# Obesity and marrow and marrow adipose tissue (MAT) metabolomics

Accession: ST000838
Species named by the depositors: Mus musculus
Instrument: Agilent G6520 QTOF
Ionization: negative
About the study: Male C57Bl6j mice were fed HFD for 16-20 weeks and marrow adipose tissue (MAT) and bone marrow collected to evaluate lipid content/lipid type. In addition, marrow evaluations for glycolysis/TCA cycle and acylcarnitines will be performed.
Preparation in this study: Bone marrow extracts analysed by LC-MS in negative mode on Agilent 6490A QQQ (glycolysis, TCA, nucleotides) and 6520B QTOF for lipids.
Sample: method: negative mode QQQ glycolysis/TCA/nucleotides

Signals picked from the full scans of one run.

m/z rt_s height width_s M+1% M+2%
314.908 62 1.9e3 57 - -
715.335 89 1.9e3 7 28 -
601.271 90 2.1e3 6 - -
583.266 90 2.0e3 5 - -
691.305 90 1.8e3 5 - -
617.269 91 2.6e3 6 - -
615.278 91 1.9e3 4 - -
599.268 91 1.8e3 4 - -
292.892 94 2.0e3 7 - -
339.037 95 4.9e3 11 24 52
233.045 95 1.8e3 16 - -
249.037 96 1.1e4 14 - -
345.093 96 8.4e3 10 19 42
253.020 96 2.4e3 15 - -
234.925 97 3.9e3 24 - -
388.136 97 3.8e3 11 - -
502.258 97 2.9e3 12 - -
316.065 97 2.7e3 12 - -
329.096 97 2.4e3 12 - -
390.131 97 2.1e3 8 - -
661.368 97 2.1e3 7 - -
250.984 97 1.8e3 12 - -
325.022 98 1.1e4 11 18 43
389.130 98 2.7e3 7 - -
177.043 98 1.8e3 85 - -
527.268 99 3.1e3 7 - -
276.053 99 2.7e3 11 - -
288.070 99 2.3e3 11 - -
134.868 99 2.2e3 14 - -
317.097 99 2.1e3 12 - -
446.241 99 2.1e3 16 - -
504.278 99 2.0e3 14 - -
304.065 99 1.8e3 11 - -
274.054 100 6.2e3 12 - -
515.284 100 4.0e3 6 - -
501.263 100 3.8e3 6 - -
472.250 100 3.5e3 12 51 56
331.107 100 2.9e3 7 - -
407.281 100 2.6e3 17 - -
543.269 100 2.5e3 7 - -
445.230 100 2.1e3 10 - -
458.225 100 1.9e3 13 - -
461.271 101 6.0e3 12 - -
463.267 101 2.8e3 10 - -
462.268 101 2.1e3 11 - -
160.843 102 3.5e3 14 - -
486.253 102 3.0e3 11 - -
162.841 103 3.1e3 14 - -
474.245 103 2.0e3 11 - -
663.348 104 2.4e3 12 - -
255.825 104 2.4e3 16 - -
257.822 104 2.4e3 15 - -
199.807 104 1.9e3 19 - -
683.331 105 3.2e3 22 - -
813.395 105 1.8e3 7 - -
511.236 106 5.4e3 15 - -
727.357 106 4.1e3 23 - -
486.244 106 2.2e3 4 - -
555.251 107 5.9e3 24 - -
513.251 107 5.4e3 9 - -
433.295 107 5.1e3 20 - -
509.237 107 3.9e3 6 - -
526.250 107 1.9e3 7 - -
497.222 108 6.2e3 18 31 -
439.183 108 5.9e3 27 24 -
671.321 108 5.8e3 25 37 -
529.251 108 5.7e3 4 - -
470.250 108 4.1e3 19 - -
409.176 108 3.8e3 7 - -
472.243 108 2.9e3 11 - -
558.262 108 2.6e3 11 - -
397.167 108 2.4e3 8 - -
383.148 108 2.3e3 6 - -
584.279 108 2.3e3 14 - -
831.400 108 2.1e3 19 - -
487.281 109 1.3e4 19 33 61
601.274 109 8.3e3 25 34 -
541.249 109 8.2e3 22 - -
499.217 109 8.0e3 10 - -
657.306 109 7.5e3 21 35 77
527.239 109 7.4e3 17 - -
597.283 109 5.1e3 24 35 -
643.303 109 5.1e3 21 - -
455.188 109 5.1e3 29 - -
627.294 109 4.9e3 22 - -
697.350 109 4.8e3 22 34 105
687.317 109 4.5e3 26 45 -
553.255 109 4.4e3 25 - -
701.336 109 4.0e3 17 38 80
663.335 109 3.6e3 13 - -
625.304 109 3.5e3 21 - -
661.318 109 3.5e3 14 40 -
709.351 109 3.3e3 19 - -
707.333 109 3.2e3 5 35 -
416.270 109 2.6e3 14 - -
785.382 109 2.4e3 22 - -
801.388 109 2.4e3 18 - -
721.354 109 2.2e3 9 - -
716.346 109 2.0e3 20 - -
516.273 109 1.9e3 8 - -
861.415 109 1.9e3 21 - -
690.329 109 1.9e3 12 - -
781.375 109 1.9e3 17 - -
728.360 109 1.9e3 23 - -
863.412 109 1.8e3 27 - -
483.211 110 8.0e3 25 - -
469.199 110 7.6e3 18 - -
599.277 110 7.5e3 22 - -
615.283 110 7.4e3 27 32 -
673.317 110 6.8e3 25 32 -
539.249 110 6.2e3 25 29 -
613.282 110 5.9e3 26 - -
525.247 110 5.7e3 24 - -
641.306 110 5.2e3 22 - -
467.214 110 5.1e3 24 - -
569.261 110 5.1e3 23 35 -
567.274 110 4.6e3 15 - -
470.257 110 4.6e3 19 - -
517.247 110 4.5e3 10 - -
635.330 110 4.3e3 8 39 -
713.347 110 4.2e3 22 - -
745.351 110 3.8e3 27 42 105
495.226 110 3.8e3 25 33 -
789.375 110 3.8e3 22 42 73
417.320 110 3.6e3 15 36 -
423.184 110 3.5e3 26 - -
419.211 110 3.4e3 17 - -
773.371 110 3.4e3 22 37 76
547.273 110 3.4e3 9 41 -
437.195 110 3.2e3 14 - -
755.375 110 3.2e3 25 - -
651.317 110 3.0e3 18 42 -
609.300 110 3.0e3 16 - -
415.206 110 3.0e3 5 - -
761.356 110 2.9e3 28 39 -
757.368 110 2.8e3 22 44 87
186.976 110 2.8e3 18 - -
735.358 110 2.7e3 30 38 -
367.137 110 2.6e3 9 - -
486.237 110 2.4e3 10 - -
819.386 110 2.4e3 29 - -
845.411 110 2.3e3 19 49 102
484.223 110 2.3e3 10 - -
723.348 110 2.3e3 15 - -
829.411 110 2.2e3 13 - -
528.252 110 2.2e3 9 - -
494.244 110 2.1e3 14 - -
739.366 110 2.1e3 23 - -
779.375 110 2.0e3 6 - -
817.393 110 2.0e3 20 - -
793.388 110 1.9e3 13 - -
879.414 110 1.9e3 25 - -
634.301 110 1.8e3 10 - -
702.348 110 1.8e3 11 - -
504.256 110 1.8e3 11 - -
596.296 110 1.8e3 14 - -
799.391 110 1.8e3 21 - -
59.015 111 6.8e3 16 - -
639.321 111 5.4e3 15 38 -
515.256 111 5.3e3 7 - -
629.288 111 4.9e3 20 35 -
561.262 111 4.9e3 17 - -
579.296 111 4.7e3 17 - -
445.210 111 4.6e3 7 - -
429.192 111 4.5e3 18 - -
717.340 111 4.5e3 22 37 57
611.288 111 4.0e3 28 - -
677.324 111 3.9e3 15 - -
531.260 111 3.8e3 11 - -
805.377 111 3.5e3 25 43 70
605.309 111 3.5e3 12 41 107
401.202 111 3.4e3 11 - -
544.251 111 3.3e3 8 - -
787.382 111 3.2e3 15 50 -
743.359 111 3.1e3 18 - -
479.222 111 3.1e3 14 - -
381.154 111 3.0e3 9 - -
665.333 111 2.9e3 20 - -
767.368 111 2.6e3 19 - -
656.321 111 2.4e3 15 - -
741.361 111 2.4e3 24 - -
737.374 111 2.4e3 18 - -
502.240 111 2.3e3 11 - -
783.389 111 2.1e3 20 - -
777.375 111 2.0e3 11 - -
827.416 111 1.9e3 19 - -
815.396 111 1.9e3 17 - -
546.265 111 1.9e3 6 - -
99.047 111 1.8e3 13 - -
283.267 112 3.1e4 13 21 3
543.238 112 1.2e4 19 - -
501.227 112 8.3e3 10 - -
545.245 112 6.7e3 26 - -
655.318 112 6.5e3 19 36 -
583.274 112 6.3e3 19 - -
505.264 112 5.6e3 13 31 64
481.224 112 5.4e3 22 27 -
729.354 112 5.2e3 17 43 -
715.341 112 5.1e3 22 - -
537.257 112 4.9e3 17 29 -
